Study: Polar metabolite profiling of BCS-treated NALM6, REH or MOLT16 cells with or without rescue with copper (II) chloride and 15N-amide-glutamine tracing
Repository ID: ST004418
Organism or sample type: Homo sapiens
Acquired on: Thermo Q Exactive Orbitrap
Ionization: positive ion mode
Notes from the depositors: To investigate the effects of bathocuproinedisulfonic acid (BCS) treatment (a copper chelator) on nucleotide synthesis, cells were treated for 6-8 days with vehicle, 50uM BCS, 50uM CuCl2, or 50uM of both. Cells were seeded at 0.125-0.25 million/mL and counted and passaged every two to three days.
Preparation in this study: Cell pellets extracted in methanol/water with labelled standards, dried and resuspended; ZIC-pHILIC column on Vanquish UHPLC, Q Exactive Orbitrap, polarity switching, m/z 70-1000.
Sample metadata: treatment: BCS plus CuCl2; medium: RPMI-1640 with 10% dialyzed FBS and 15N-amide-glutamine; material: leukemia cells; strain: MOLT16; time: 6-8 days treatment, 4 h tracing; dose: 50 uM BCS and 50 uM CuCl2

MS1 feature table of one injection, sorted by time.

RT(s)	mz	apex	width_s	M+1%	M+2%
281	247.092	9.8e4	12	-	-
282	300.201	1.0e5	10	-	-
282	461.207	9.1e4	19	-	-
282	190.087	7.7e4	17	-	-
282	362.156	7.5e4	12	-	-
284	255.043	6.9e5	12	-	-
284	230.113	2.3e5	22	-	-
284	193.090	1.7e5	25	-	-
284	196.109	9.8e4	23	-	-
284	267.083	9.6e4	19	-	-
284	173.201	7.0e4	7	-	-
285	176.105	1.2e5	9	-	-
285	246.060	9.5e4	16	-	-
285	148.087	7.8e4	14	-	-
286	576.004	5.2e5	32	-	-
286	243.061	4.7e5	91	-	-
286	184.061	2.8e5	56	-	-
286	202.108	2.5e5	78	-	-
286	174.057	1.9e5	39	-	-
286	594.030	1.7e5	27	-	-
286	116.071	1.2e5	55	-	-
286	283.078	1.2e5	53	-	-
286	228.232	1.1e5	189	-	-
286	212.103	1.1e5	20	-	-
286	163.076	9.5e4	26	-	-
286	138.092	9.2e4	13	-	-
286	147.055	7.8e4	19	-	-
288	413.951	2.0e5	27	-	-
288	150.065	2.0e5	36	-	-
288	158.090	2.0e5	23	-	-
288	415.037	2.0e5	13	-	-
288	273.119	1.6e5	33	-	-
288	145.986	1.4e5	36	-	-
288	274.092	9.9e4	29	-	-
288	90.330	8.6e4	13	-	-
289	149.064	7.6e5	56	-	-
289	546.030	2.1e5	40	-	-
289	604.058	1.7e5	23	-	-
289	562.057	1.7e5	26	-	-
289	199.117	1.3e5	30	-	-
289	77.038	1.0e5	6	-	-
291	118.065	3.3e5	32	-	-
291	131.049	1.8e5	25	-	-
291	164.144	1.1e5	123	-	-
291	220.112	1.0e5	38	-	-
291	174.107	9.5e4	27	-	-
291	812.612	8.8e4	10	-	-
291	493.980	7.6e4	14	-	-
291	328.121	6.7e4	13	-	-
292	111.081	4.3e5	19	-	-
292	572.084	2.4e5	22	-	-
292	103.054	2.1e5	13	-	-
292	940.003	2.0e5	52	-	-
292	202.091	1.8e5	38	-	-
292	415.972	1.4e5	16	-	-
292	178.118	1.4e5	22	-	-
292	274.103	1.3e5	65	-	-
292	522.087	1.2e5	19	-	-
292	114.073	1.1e5	14	-	-
292	194.118	8.8e4	29	-	-
294	124.087	5.0e5	9	-	-
294	187.181	1.6e5	20	-	-
294	98.078	1.1e5	12	-	-
294	170.118	1.1e5	49	-	-
294	681.478	9.3e4	16	-	-
294	226.071	8.4e4	49	-	-
294	205.071	8.0e4	17	-	-
295	83.060	5.1e5	12	-	-
295	811.600	1.0e5	16	-	-
295	184.097	1.0e5	26	-	-
295	187.108	8.2e4	40	-	-
295	219.174	7.0e4	23	-	-
297	152.108	1.6e5	29	-	-
298	151.098	5.6e5	9	-	-
298	140.082	5.6e5	6	-	-
298	137.082	5.3e5	10	-	-
298	90.547	4.4e5	6	-	-
298	442.037	3.7e5	7	-	-
298	154.098	3.1e5	13	-	-
298	149.060	2.4e5	22	-	-
298	393.288	2.3e5	26	-	-
298	167.093	2.1e5	12	-	-
298	237.196	1.5e5	27	-	-
298	90.659	1.5e5	16	-	-
298	234.134	1.4e5	13	-	-
298	128.107	1.4e5	22	-	-
298	502.245	1.2e5	19	-	-
298	125.082	1.0e5	26	-	-
298	782.565	9.2e4	10	-	-
298	203.063	8.4e4	13	-	-
298	365.089	8.1e4	29	-	-
298	769.551	7.8e4	17	-	-
299	216.087	2.1e5	58	-	-
299	232.101	1.4e5	45	-	-
299	199.984	1.1e5	13	-	-
299	202.181	9.4e4	33	-	-
299	90.330	9.2e4	27	-	-
299	414.090	8.5e4	13	-	-
299	368.009	8.4e4	25	-	-
299	85.028	7.9e4	33	-	-
299	320.998	7.8e4	9	-	-
299	304.113	6.3e4	16	-	-
301	129.108	1.8e5	17	-	-
304	168.066	6.2e5	27	-	-
304	73.076	3.3e5	14	-	-
304	173.038	2.4e5	20	-	-
304	233.113	1.9e5	53	-	-
304	103.039	1.8e5	35	-	-
304	352.015	1.3e5	39	-	-
304	158.064	1.3e5	26	-	-
304	413.784	1.2e5	10	-	-
304	181.061	8.3e4	12	-	-
304	291.059	8.2e4	22	-	-
305	222.097	3.5e5	6	-	-
305	182.045	2.7e5	26	-	-
305	193.159	9.9e4	14	-	-
305	733.001	8.3e4	12	-	-
305	249.107	8.0e4	12	-	-
305	362.155	7.3e4	10	-	-
307	545.038	4.5e5	64	-	-
307	203.075	1.6e5	22	-	-
307	184.007	1.5e5	29	-	-
307	149.060	1.5e5	13	-	-
307	169.061	1.2e5	80	-	-
307	302.105	6.4e4	12	-	-
308	398.010	9.8e4	32	-	-
308	122.006	9.3e4	26	-	-
308	760.956	7.6e4	9	-	-
310	328.110	7.2e4	10	-	-
311	396.978	3.7e5	38	-	-
311	166.050	1.5e5	40	-	-
311	227.085	1.3e5	9	-	-
311	414.228	1.1e5	36	-	-
311	123.081	9.9e4	16	-	-
311	381.991	9.7e4	39	-	-
311	581.009	7.7e4	7	-	-
312	327.007	1.3e5	78	-	-
312	382.015	1.0e5	14	-	-
312	174.090	9.7e4	19	-	-
312	242.175	9.6e4	30	-	-
312	215.075	7.8e4	16	-	-
312	128.144	6.0e4	12	-	-
314	413.967	6.7e5	77	-	-
314	336.092	2.2e5	17	-	-
315	379.971	5.3e5	77	-	-
315	225.087	4.5e5	23	-	-
315	90.220	1.5e5	69	-	-
315	413.782	1.5e5	7	-	-
315	378.074	1.4e5	33	-	-
315	362.972	1.3e5	64	-	-
315	89.071	1.3e5	19	-	-
315	261.108	1.3e5	26	-	-
315	329.004	1.2e5	69	-	-
315	202.494	9.6e4	59	-	-
315	290.268	7.1e4	12	-	-
317	414.058	1.9e5	14	-	-
317	156.085	1.0e5	36	-	-
317	537.193	9.9e4	26	-	-
317	267.083	9.0e4	17	-	-
317	297.107	6.9e4	10	-	-
318	72.044	1.0e5	9	-	-
318	316.101	9.3e4	16	-	-
318	258.060	7.7e4	20	-	-
320	205.090	1.5e5	14	-	-
320	132.107	1.3e5	16	-	-
320	90.330	8.6e4	33	-	-
320	180.175	6.7e4	17	-	-
321	112.087	8.6e5	9	-	-
321	222.097	5.0e5	6	-	-
321	151.098	4.5e5	4	-	-
321	140.082	3.6e5	6	-	-
321	830.904	3.0e5	61	-	-
321	124.087	3.0e5	12	-	-
321	90.219	2.2e5	80	-	-
321	175.097	1.4e5	7	-	-
321	133.099	1.4e5	20	-	-
321	91.054	1.3e5	49	-	-
321	170.045	1.1e5	20	-	-
321	133.076	1.0e5	27	-	-
321	208.170	1.0e5	9	-	-
321	90.659	1.0e5	40	-	-
321	832.902	9.8e4	12	-	-
321	200.176	9.8e4	10	-	-
321	203.063	8.7e4	10	-	-
323	417.996	4.4e5	46	-	-
323	132.097	1.5e5	9	-	-
323	230.113	7.4e4	17	-	-
324	90.108	7.6e5	85	-	-
324	138.116	5.3e5	22	-	-
324	413.959	3.8e5	61	-	-
324	90.217	1.2e5	106	-	-
324	403.118	8.5e4	13	-	-
324	103.751	8.4e4	38	-	-
324	198.149	8.0e4	25	-	-
324	188.129	7.2e4	27	-	-
325	229.082	3.2e5	55	-	-
325	279.092	8.2e4	35	-	-
325	703.570	8.2e4	12	-	-
327	414.042	5.6e5	45	-	-
327	418.008	4.4e5	22	-	-
327	188.056	2.4e5	36	-	-
327	209.092	1.1e5	19	-	-
327	447.346	9.4e4	22	-	-
327	237.163	9.1e4	36	-	-
327	132.109	8.3e4	12	-	-
327	193.159	7.8e4	9	-	-
328	232.101	8.8e4	10	-	-
328	130.123	7.3e4	12	-	-
330	247.092	6.2e5	29	14	-
330	132.097	1.8e5	19	-	-
330	173.202	8.9e4	23	-	-
330	90.330	7.9e4	20	-	-
330	134.109	6.5e4	17	-	-
331	130.159	5.4e5	17	12	-
331	414.979	2.7e5	64	-	-
331	112.039	2.1e5	36	-	-
331	373.123	1.1e5	13	-	-
331	315.174	1.0e5	45	-	-
333	211.072	5.7e5	38	-	-
333	204.123	3.0e5	27	-	-
333	211.169	1.0e5	39	-	-
333	664.455	8.9e4	33	-	-
334	380.963	3.1e5	64	-	-
336	267.097	1.8e5	33	-	-
336	870.940	1.0e5	20	-	-
336	506.256	1.0e5	13	-	-
336	395.993	9.0e4	27	-	-
337	810.035	4.4e5	35	-	-
337	103.500	3.5e5	98	-	-
337	350.985	2.0e5	23	-	-
337	266.087	1.3e5	51	-	-
337	122.006	1.0e5	22	-	-
337	286.110	9.0e4	23	-	-
337	355.064	8.8e4	10	-	-
337	86.098	8.5e4	19	-	-
337	215.074	8.2e4	9	-	-
338	165.996	1.1e5	28	-	-
338	318.081	8.5e4	54	-	-
338	305.068	8.2e4	13	-	-
340	398.976	3.4e5	16	-	-
340	344.071	1.3e5	14	-	-
340	145.986	1.1e5	55	-	-
340	140.107	7.0e4	12	-	-
341	127.050	2.0e5	22	-	-
341	477.950	1.2e5	19	-	-
341	380.984	1.1e5	51	-	-
343	108.045	1.9e5	48	-	-
343	403.004	1.7e5	16	-	-
343	144.081	1.4e5	10	-	-
343	164.056	1.2e5	22	-	-
343	413.918	1.1e5	9	-	-
343	831.906	1.1e5	23	-	-
343	273.107	9.5e4	25	-	-
343	309.126	8.2e4	10	-	-
343	336.325	7.1e4	20	-	-
344	276.070	5.1e5	122	-	-
344	285.107	4.9e5	38	-	-
344	286.103	2.8e5	49	-	-
344	163.072	1.8e5	25	-	-
344	667.009	1.7e5	16	-	-
344	178.050	1.7e5	16	-	-
344	345.085	1.5e5	20	-	-
344	199.984	1.3e5	29	-	-
344	112.051	1.3e5	20	-	-
344	274.092	1.2e5	13	-	-
344	368.009	1.2e5	38	-	-
344	177.066	9.2e4	14	-	-
346	353.115	6.6e5	14	-	-
346	304.065	5.1e5	19	-	-
346	286.055	4.6e5	19	-	-
346	158.118	3.7e5	38	-	-
346	332.097	3.6e5	16	-	-
346	186.096	3.3e5	77	-	-
346	112.039	2.9e5	28	-	-
346	454.054	1.9e5	16	-	-
346	103.956	1.5e5	38	-	-
346	240.050	1.3e5	14	-	-
346	493.981	1.2e5	12	-	-
346	171.146	7.7e4	14	-	-
347	285.071	8.3e5	17	13	-
347	491.983	7.2e5	149	-	-
347	361.123	2.9e5	48	-	-
347	352.017	2.2e5	36	-	-
347	444.124	2.2e5	12	-	-
347	315.118	2.0e5	45	-	-
347	398.118	1.9e5	16	-	-
347	243.049	1.5e5	35	-	-
347	246.060	1.4e5	17	-	-
347	313.142	1.3e5	110	-	-
347	369.091	1.2e5	27	-	-
347	123.081	1.1e5	49	-	-
347	217.118	1.1e5	13	-	-
347	266.011	9.8e4	14	-	-
347	537.193	8.5e4	14	-	-
349	697.016	7.1e5	16	29	22
349	142.050	5.1e5	83	-	-
349	535.092	3.4e5	19	-	-
349	382.999	2.7e5	29	-	-
349	346.978	2.1e5	33	-	-
349	526.023	1.9e5	20	-	-
349	413.081	1.6e5	17	-	-
349	778.967	1.6e5	16	-	-
349	329.060	1.4e5	7	-	-
349	139.113	1.4e5	17	-	-
349	139.124	1.2e5	9	-	-
349	620.061	1.0e5	12	-	-
349	272.087	8.9e4	38	-	-
349	373.123	8.5e4	9	-	-
349	209.154	7.7e4	52	-	-
349	233.914	7.4e4	12	-	-
349	270.079	6.7e4	19	-	-
350	162.076	6.9e5	25	-	-
350	132.097	3.4e5	20	-	-
350	679.005	3.1e5	38	44	-
350	336.023	2.6e5	74	-	-
350	132.107	2.3e5	45	-	-
350	207.077	2.0e5	14	-	-
350	133.099	2.0e5	23	-	-
350	348.993	1.7e5	36	-	-
350	217.097	1.6e5	17	-	-
350	140.034	1.6e5	19	-	-
350	173.129	1.6e5	19	-	-
350	288.070	1.2e5	32	-	-
350	132.109	1.2e5	12	-	-
350	261.060	1.2e5	26	-	-
350	302.988	1.2e5	67	-	-
350	188.092	1.2e5	33	-	-
350	353.005	1.2e5	45	-	-
350	134.109	1.2e5	17	-	-
350	403.097	1.2e5	12	-	-
350	150.001	1.1e5	62	-	-
350	420.149	9.4e4	14	-	-
350	381.991	9.3e4	22	-	-
350	527.115	8.8e4	13	-	-
350	128.034	8.6e4	27	-	-
350	219.098	7.6e4	10	-	-
352	319.019	8.0e5	76	-	-
352	459.070	3.0e5	42	-	-
352	91.107	2.1e5	23	-	-
352	286.091	1.8e5	65	-	-
352	140.017	1.3e5	78	-	-
352	304.149	1.3e5	20	-	-
352	147.092	1.2e5	54	-	-
352	392.090	1.1e5	62	-	-
352	440.054	1.1e5	17	-	-
352	406.015	9.6e4	20	-	-
352	274.103	9.2e4	22	-	-
353	269.076	6.7e5	28	-	-
353	365.090	1.8e5	90	-	-
353	289.072	1.5e5	28	-	-
353	254.011	1.2e5	25	-	-
353	398.010	1.1e5	38	-	-
353	810.596	1.0e5	30	-	-
353	154.098	1.0e5	39	-	-
353	180.146	9.7e4	16	-	-
354	138.116	7.9e5	25	-	-
354	560.045	3.9e5	14	27	-
354	362.079	3.7e5	48	22	-
354	153.042	1.6e5	36	-	-
354	174.057	1.5e5	28	-	-
354	141.124	1.3e5	19	-	-
354	733.000	1.1e5	42	-	-
354	760.955	9.4e4	20	-	-
354	321.015	8.8e4	14	-	-
354	410.165	8.7e4	13	-	-
354	325.102	8.7e4	26	-	-
356	367.004	5.4e5	58	-	-
356	296.096	3.2e5	48	-	-
356	567.062	1.6e5	14	-	-
356	320.023	1.3e5	84	-	-
356	358.367	9.9e4	36	-	-
356	347.096	7.9e4	13	-	-
357	204.087	9.0e5	162	-	-
357	254.085	2.1e5	26	-	-
357	157.050	1.6e5	22	-	-
357	101.071	1.5e5	73	-	-
357	696.032	8.8e4	17	-	-
357	448.232	7.5e4	16	-	-
359	225.087	6.5e5	29	15	-
359	450.933	3.1e5	49	-	-
359	132.098	2.5e5	20	-	-
359	300.063	2.1e5	52	-	-
359	139.115	1.4e5	12	-	-
359	320.998	1.1e5	51	-	-
359	102.091	9.6e4	12	-	-
359	242.175	9.0e4	83	-	-
359	461.207	8.8e4	12	-	-
359	831.906	7.0e4	23	-	-
360	130.061	2.4e5	55	-	-
360	703.571	8.1e4	10	-	-
360	200.165	7.9e4	10	-	-
362	272.076	1.1e5	48	-	-
362	664.455	1.1e5	63	-	-
362	285.033	1.0e5	29	-	-
362	280.100	6.3e4	12	-	-
363	787.599	1.1e5	46	-	-
363	178.159	9.9e4	36	-	-
363	413.081	6.7e4	9	-	-
365	173.056	4.7e5	32	-	-
365	272.123	2.0e5	45	-	-
